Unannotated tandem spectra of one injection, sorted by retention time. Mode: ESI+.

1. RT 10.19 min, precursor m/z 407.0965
407.095:100 351.034:35 350.659:2 336.177:2 240.094:2 239.044:4 212.920:2 193.907:2 183.195:2 177.029:4 166.178:2 165.030:3 136.974:2 106.903:2 105.068:2 105.032:4

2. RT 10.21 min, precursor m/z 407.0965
407.096:43 398.433:14 389.338:100 388.362:12 385.803:9 375.212:8 372.329:27 371.330:13 365.021:8 362.890:12 361.188:7 351.085:26 349.234:13 347.087:29 344.183:52 329.159:11 223.177:7 201.203:9

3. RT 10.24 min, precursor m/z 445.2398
436.774:12 429.114:100 428.060:29 427.156:17 409.344:9 403.439:9 399.210:5 389.471:6 381.910:24 370.350:13 333.178:10 332.153:6 315.137:11 237.043:6 223.212:11 203.005:7 183.145:12 177.090:7

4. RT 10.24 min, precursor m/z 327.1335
327.134:11 249.088:7 207.114:11 129.068:7 105.032:100 98.983:4 91.053:8

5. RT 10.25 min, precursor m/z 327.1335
309.126:14 250.931:22 249.043:10 221.139:4 207.057:91 205.072:38 174.928:3 128.992:6 105.012:100

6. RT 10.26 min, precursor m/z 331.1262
331.126:100 275.064:19 231.075:19 227.043:5 181.024:2 175.013:66 101.059:6 98.983:3

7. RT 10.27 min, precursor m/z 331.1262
314.260:9 313.166:42 303.080:5 298.832:5 295.231:4 285.328:6 275.025:100 271.117:51 255.044:9 252.970:30 231.066:25 227.031:6 209.018:4 206.117:4 184.965:4 181.055:4 175.030:48 108.031:6

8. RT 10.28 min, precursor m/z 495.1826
495.183:16 439.122:56 410.173:3 383.059:7 369.177:92 313.115:92 283.105:28 257.053:8 239.043:5 227.043:20 209.054:11 195.039:16 181.023:100 179.044:18 175.013:8 147.115:8 127.014:28

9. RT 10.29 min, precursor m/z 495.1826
487.013:3 478.180:11 477.308:3 440.137:7 439.124:100 410.094:3 369.193:15

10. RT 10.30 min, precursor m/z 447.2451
417.778:7 407.783:42 391.109:69 358.895:18 356.895:9 353.183:100 335.037:5 320.998:3 318.851:7 297.120:14 280.812:3 259.009:5 241.057:5 179.033:6 165.029:12 163.050:11 149.021:9 138.993:3

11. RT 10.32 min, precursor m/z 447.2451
431.180:21 430.204:8 429.250:11 391.135:100 389.019:3 387.107:7 363.065:3 353.200:32 335.226:3 327.219:2 311.268:5 307.171:12 289.213:25 241.243:2 167.053:2 141.164:11

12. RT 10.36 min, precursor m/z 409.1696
401.100:8 400.241:6 392.201:65 391.169:100 382.941:8 374.409:13 369.076:9 365.207:6 363.298:15 351.198:17 349.184:18 305.043:6 289.229:6 286.312:6 245.206:19 219.219:9 187.078:6 175.124:7

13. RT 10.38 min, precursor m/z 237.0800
227.922:3 195.033:100 152.987:3 134.977:11 116.967:84 105.032:3

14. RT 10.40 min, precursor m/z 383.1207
365.215:3 365.145:3 342.848:2 327.076:4 318.852:7 316.854:4 264.984:3 263.064:4 247.239:3 247.069:100 109.100:4

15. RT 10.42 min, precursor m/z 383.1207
366.181:2 365.189:18 356.115:3 348.314:2 339.008:2 325.058:3 323.153:3 263.030:9 261.036:45 247.006:100

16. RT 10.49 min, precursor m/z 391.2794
373.184:8 279.080:100 261.013:27 166.960:16 148.960:78 113.068:28 71.103:7

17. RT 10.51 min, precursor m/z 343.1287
325.073:11 243.054:3 240.206:3 231.086:5 223.033:100 221.084:21 209.082:5 104.979:39

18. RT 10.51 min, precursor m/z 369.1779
369.177:4 327.073:18 313.116:100 257.054:19 227.043:3 175.013:6

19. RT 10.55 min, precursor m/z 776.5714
760.103:5 759.437:4 758.509:14 740.293:5 732.344:6 720.224:7 717.514:6 704.510:6 702.565:5 691.855:4 670.511:4 658.089:6 592.631:4 591.627:100 547.287:4 493.266:4 392.464:9 235.935:4

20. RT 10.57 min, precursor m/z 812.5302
794.408:3 725.521:100 718.246:3 714.612:43 654.379:2 645.625:7 627.512:65 626.514:3 606.335:2 605.630:85 528.374:4 527.358:2 474.391:3 457.382:2 454.308:4 208.014:85

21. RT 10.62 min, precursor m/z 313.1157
295.109:16 283.228:3 271.029:5 267.233:5 256.986:100 253.160:6 241.154:3 239.057:12 231.015:3 228.275:2 227.129:5 205.107:7 193.146:7 191.209:2 183.177:4 174.973:15 149.020:5

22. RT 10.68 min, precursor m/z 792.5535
775.621:7 774.431:6 769.129:3 764.535:3 762.425:3 732.205:4 707.526:5 705.604:20 697.049:3 655.827:4 608.647:6 607.608:100 606.812:25 605.649:9 552.033:3 522.494:3 452.277:5 370.926:3

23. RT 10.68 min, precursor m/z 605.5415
605.542:10 265.250:10 247.239:5 163.146:7 153.126:5 151.146:3 149.131:18 137.130:9 135.115:41 123.115:25 121.099:41 111.115:18 111.079:3 109.100:52 107.084:16 97.100:47 95.084:100 93.069:17

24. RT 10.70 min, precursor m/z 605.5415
605.541:100 588.346:28 587.160:31 584.826:4 562.417:6 547.305:14 545.844:4 545.125:14 542.182:5 541.291:4 529.390:4 347.915:4 341.323:4 267.195:10 265.213:28 247.224:7 153.185:5 139.149:4

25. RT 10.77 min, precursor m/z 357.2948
339.010:3 326.849:21 317.857:5 316.854:100 298.843:5 287.003:9 286.008:2 285.005:3 279.952:3 276.812:4 267.964:29 237.918:6 227.922:21 119.084:2 115.037:30 105.032:21 91.053:8

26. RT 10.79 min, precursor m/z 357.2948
341.028:2 340.107:6 339.071:29 313.289:4 311.116:7 301.147:3 297.179:8 271.244:3 263.137:6 257.148:2 245.096:100 240.200:3 227.071:19 221.246:2 133.013:21 114.975:32 113.120:8

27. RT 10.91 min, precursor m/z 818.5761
801.447:25 800.618:9 795.583:3 783.517:5 780.731:3 775.080:2 731.663:28 724.457:3 715.587:2 659.773:4 633.658:100 631.904:3 615.617:3 548.620:2 353.691:3

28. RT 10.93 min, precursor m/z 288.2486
288.249:31 270.239:4 227.197:36 178.068:11 177.065:3 106.085:100

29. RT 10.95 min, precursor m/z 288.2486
271.205:11 270.226:22 227.128:36 226.219:6 178.068:4 177.030:3 106.071:100 88.117:15

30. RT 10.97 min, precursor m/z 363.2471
346.128:5 345.203:30 328.291:2 326.982:2 321.236:2 320.207:2 319.245:3 317.198:28 307.110:2 302.711:6 301.174:3 265.040:14 249.157:3 247.901:2 246.986:100 195.103:5 148.999:13 99.114:28

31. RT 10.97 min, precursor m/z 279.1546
262.224:22 261.218:100 243.207:27 223.119:79 222.118:27 193.156:27 177.125:21 151.110:24 149.131:22 149.021:95 139.110:29 137.094:72 135.115:31 123.115:41 121.100:48 109.100:60 105.032:34 95.084:50

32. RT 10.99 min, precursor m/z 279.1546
262.221:2 261.147:75 243.271:13 237.908:4 235.146:5 223.197:15 219.020:9 204.985:100 195.152:5 191.172:6 177.147:4 167.095:20 163.090:3 160.960:5 149.087:20 137.184:4 123.134:5 109.086:4

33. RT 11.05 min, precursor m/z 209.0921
191.174:100 181.127:9 177.202:2 173.084:8 167.119:9 165.150:5 163.177:6 153.162:15 151.144:7 149.191:19 139.088:4 133.179:3 132.105:2 131.106:20 123.158:5 121.070:5 107.062:2 98.976:2

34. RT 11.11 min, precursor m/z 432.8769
416.236:3 415.315:8 377.156:8 322.921:72 320.935:100 318.876:15 279.191:3 210.950:12 208.912:8

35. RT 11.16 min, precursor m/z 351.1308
351.126:100 334.379:4 333.354:28 315.327:7 309.909:5 309.071:2 307.128:5 305.201:31 294.121:2 292.236:3 291.117:9 268.981:2 263.010:3 231.142:4 223.196:2 135.115:2 133.087:3 113.105:4

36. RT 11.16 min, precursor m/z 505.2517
471.166:4 447.200:100 412.038:10 400.727:4 353.180:7 326.338:4 311.252:5 266.307:4 249.302:4 246.916:4 240.798:4 154.921:4 112.123:4 108.043:49 104.040:3

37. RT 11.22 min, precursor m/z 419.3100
411.444:4 410.756:23 403.441:3 402.059:13 401.203:28 387.152:4 375.925:3 359.100:5 329.386:2 305.274:3 293.070:44 275.082:100 247.242:3 221.037:5 149.024:8 127.056:48 85.102:14 71.080:3

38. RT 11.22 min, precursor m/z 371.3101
361.957:4 355.066:24 329.003:10 315.132:63 314.119:13 310.993:8 285.006:18 268.946:9 268.260:28 195.033:100 175.013:5 147.063:5 138.991:4 129.053:26 116.967:13 111.043:25 105.032:7 101.058:9

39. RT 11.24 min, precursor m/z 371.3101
355.055:60 353.151:12 328.985:6 315.098:100 314.112:18 313.238:3 268.259:10 259.154:64 241.239:18 147.031:16 128.962:14

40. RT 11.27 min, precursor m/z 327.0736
310.119:3 309.161:36 299.054:5 281.237:3 267.052:13 253.287:8 251.028:100 249.052:4 235.240:8 225.285:3 223.149:10 221.127:3 207.160:55 205.181:13 197.120:3 177.224:3 174.990:15 105.146:8

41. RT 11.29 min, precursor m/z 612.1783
603.882:5 595.126:100 593.919:4 474.305:2 357.062:21 356.150:8 355.015:15

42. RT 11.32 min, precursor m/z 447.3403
417.776:14 407.783:100 391.130:55 382.323:7 358.894:50 356.895:14 353.183:79 318.852:12 315.373:7 305.812:6 297.121:19 217.096:38 181.030:7 179.033:20 176.138:7 174.040:6 149.021:30

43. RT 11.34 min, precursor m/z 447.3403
438.131:11 431.127:47 430.498:14 429.242:44 415.270:8 405.039:9 401.250:14 391.157:100 390.200:8 389.344:8 387.241:13 353.221:48 307.244:31 289.085:76 217.101:10 149.108:9 141.035:36 99.135:10

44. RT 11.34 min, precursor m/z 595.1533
595.152:21 408.005:4 407.000:64 393.080:5 376.990:6 337.019:2 295.107:3 260.988:5 239.043:4 189.161:2 163.013:4 161.130:2 147.115:18 147.079:2 147.019:5 117.008:100

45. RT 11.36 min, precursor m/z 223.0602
223.061:100 209.009:27 207.029:39 205.193:2 205.156:3 205.098:6 196.964:3 196.931:2 181.099:2 177.161:2 164.955:10 145.063:11 131.048:3 129.068:3 121.099:2 117.068:2 105.032:33 91.053:3

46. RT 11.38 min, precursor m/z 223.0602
209.220:3 206.959:100 205.130:30 177.048:15 145.151:3

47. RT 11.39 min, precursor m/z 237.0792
237.080:12 227.922:3 195.033:100 152.987:2 134.977:8 116.967:55

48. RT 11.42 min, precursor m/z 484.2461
395.201:23 225.109:100 155.105:8 153.089:4 133.084:4 99.079:3

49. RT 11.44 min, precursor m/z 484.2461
467.259:100 395.231:98 225.159:8

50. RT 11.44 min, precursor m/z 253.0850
253.082:57 239.915:26 235.202:17 229.920:100 221.113:15 217.192:17 211.909:9 207.207:12 195.033:14 193.000:13 168.982:54 132.961:11 127.110:9 123.115:13 116.967:20 109.100:17 108.925:21 95.084:16

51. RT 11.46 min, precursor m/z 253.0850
235.158:100 221.160:2 217.143:20 210.973:19 207.164:19 197.165:6 195.001:25 193.080:16 171.161:2 169.171:4 151.122:3 147.154:3 141.062:3 135.126:3 127.103:5 119.138:3

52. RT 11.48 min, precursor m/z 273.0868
255.159:100 246.098:5 245.135:28 241.146:8 238.125:12 231.854:6 229.186:14 227.278:9 216.065:5 211.160:6 203.215:29 189.174:11 175.201:9 167.032:10 160.019:6 157.935:7 155.119:14 127.114:6

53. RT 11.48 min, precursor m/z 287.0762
287.078:35 269.186:4 227.140:5 226.213:6 213.124:3 177.065:100 135.019:2 111.019:2 97.004:5

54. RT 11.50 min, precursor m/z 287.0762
287.072:6 270.229:18 269.137:100 259.089:3 251.167:3 241.145:3 231.062:2 227.083:20 226.236:19 224.848:5 222.857:3 213.108:3 205.247:2 176.996:90 173.196:3

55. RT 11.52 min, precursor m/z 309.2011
292.081:6 291.163:66 281.161:6 277.132:60 273.182:28 263.216:7 253.076:100 249.090:6 247.125:8 233.220:4 231.174:17 221.134:50 205.079:8 199.140:6 193.118:7 174.998:9 115.012:9 85.007:4

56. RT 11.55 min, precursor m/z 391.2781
373.231:5 279.069:100 260.980:29 166.926:16 148.900:88 113.032:27 71.013:7

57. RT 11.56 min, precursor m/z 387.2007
378.300:4 370.193:24 369.266:40 355.076:11 352.177:4 345.271:6 341.414:4 331.098:100 327.837:5 327.152:16 326.346:6 313.049:8 298.352:6 285.040:20 255.191:3 245.292:3 229.125:28 105.062:3

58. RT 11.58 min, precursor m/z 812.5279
795.208:2 794.402:4 732.173:3 726.371:3 725.603:100 724.717:3 715.401:3 714.690:62 711.694:3 645.602:9 627.610:64 605.623:80 562.539:2 528.404:5 454.311:7 207.978:89

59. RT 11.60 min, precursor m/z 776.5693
759.743:3 758.562:11 756.639:4 740.141:3 692.627:4 659.287:8 643.440:4 636.601:7 635.325:4 632.334:8 608.489:4 591.633:100 588.355:4 506.326:4 392.901:4 339.260:3 321.941:5 308.262:3

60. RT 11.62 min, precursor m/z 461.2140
452.126:2 444.205:3 443.175:12 426.414:3 416.968:4 416.299:3 406.270:2 405.264:100 401.687:2 400.878:7 367.184:2 354.229:3 353.192:82 349.214:2

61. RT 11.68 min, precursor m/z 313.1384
296.245:5 295.272:28 277.153:3 271.273:4 269.101:4 257.091:3 253.042:5 241.111:5 238.959:19 213.133:3 207.025:16 204.983:100 204.191:7 201.201:6 193.074:3 183.117:11 148.994:16 91.074:12

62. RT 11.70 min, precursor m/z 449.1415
449.142:79 409.781:8 393.081:84 360.891:2 337.019:59 318.854:3 260.989:100 189.163:2 163.013:4 147.115:17

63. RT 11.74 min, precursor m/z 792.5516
775.646:41 774.334:13 766.928:6 733.359:3 715.950:8 705.674:26 692.262:5 662.617:5 648.036:8 633.782:4 608.535:3 607.650:100 606.675:32 605.684:16 521.903:5 514.326:5 476.074:4 408.190:3

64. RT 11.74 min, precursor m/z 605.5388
605.540:12 265.249:9 247.239:5 165.162:4 163.145:5 153.125:8 151.145:5 149.130:16 137.131:8 135.115:39 123.115:27 121.100:42 111.115:21 109.100:64 107.084:21 97.100:41 95.084:100 93.069:13

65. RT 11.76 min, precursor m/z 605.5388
597.055:13 588.290:56 587.242:64 578.203:13 577.155:13 570.328:11 561.852:16 547.257:34 546.271:22 545.180:23 543.160:12 529.585:14 520.023:16 488.469:12 267.326:30 265.202:100 247.255:12 151.130:14

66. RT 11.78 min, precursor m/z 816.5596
799.397:6 798.519:11 780.127:2 779.005:2 729.405:3 718.718:5 696.378:3 649.614:2 631.665:100 617.498:6 609.345:5 563.355:12 510.291:3 427.133:6 339.375:5 325.269:3 310.063:4 309.284:5

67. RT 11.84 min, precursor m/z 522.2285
513.710:8 506.407:3 505.146:85 504.312:23 495.054:3 487.364:4 480.893:3 478.023:4 466.214:5 463.968:4 463.230:2 462.090:7 449.137:100 448.085:3 437.273:5 424.219:4 337.308:9

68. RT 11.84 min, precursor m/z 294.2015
276.806:5 267.936:5 253.922:12 251.934:5 229.921:19 227.922:25 221.114:100 218.882:4 217.097:5 203.104:46 167.982:5 165.053:6 161.094:12 157.021:4 148.816:4 120.095:5

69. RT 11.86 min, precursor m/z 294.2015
277.198:100 221.022:74

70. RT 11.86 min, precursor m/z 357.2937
326.849:22 317.856:4 316.854:100 298.845:4 287.003:11 286.807:3 285.007:3 279.949:3 276.812:9 267.964:24 265.938:3 237.918:10 227.922:46 117.068:3 115.037:28 105.068:3 105.032:9 91.053:6

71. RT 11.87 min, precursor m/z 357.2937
348.884:8 341.107:7 339.263:16 325.207:2 321.241:3 311.226:3 301.202:6 299.084:4 297.119:5 245.108:100 237.148:3 235.152:2 227.165:10 221.214:3 133.053:15 114.996:31

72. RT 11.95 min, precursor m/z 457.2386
448.933:40 443.357:17 440.063:18 439.181:100 429.730:12 425.297:61 416.236:20 411.342:31 399.462:26 397.017:65 395.913:15 394.343:23 383.210:19 372.192:14 359.371:32 353.166:14 339.136:17 157.172:15

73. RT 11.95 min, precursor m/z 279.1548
261.218:17 261.124:6 243.206:8 201.043:11 161.058:13 159.115:6 157.062:6 149.130:6 149.021:100 147.114:7 137.131:10 135.115:10 123.115:13 121.100:11 109.100:21 107.084:7 105.032:6 95.084:23

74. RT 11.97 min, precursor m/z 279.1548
262.132:2 261.182:32 251.276:3 243.277:8 233.158:4 221.061:2 219.258:3 205.056:100 149.082:19 123.080:2

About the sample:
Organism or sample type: Homo sapiens
MS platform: LTQ Orbitrap Velos
Method: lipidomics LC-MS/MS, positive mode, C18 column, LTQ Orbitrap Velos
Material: cultured lung cells, lipid extract
Extract: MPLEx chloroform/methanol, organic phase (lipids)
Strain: Calu-3
Time: 24 h
Treatment: mock infection
Study: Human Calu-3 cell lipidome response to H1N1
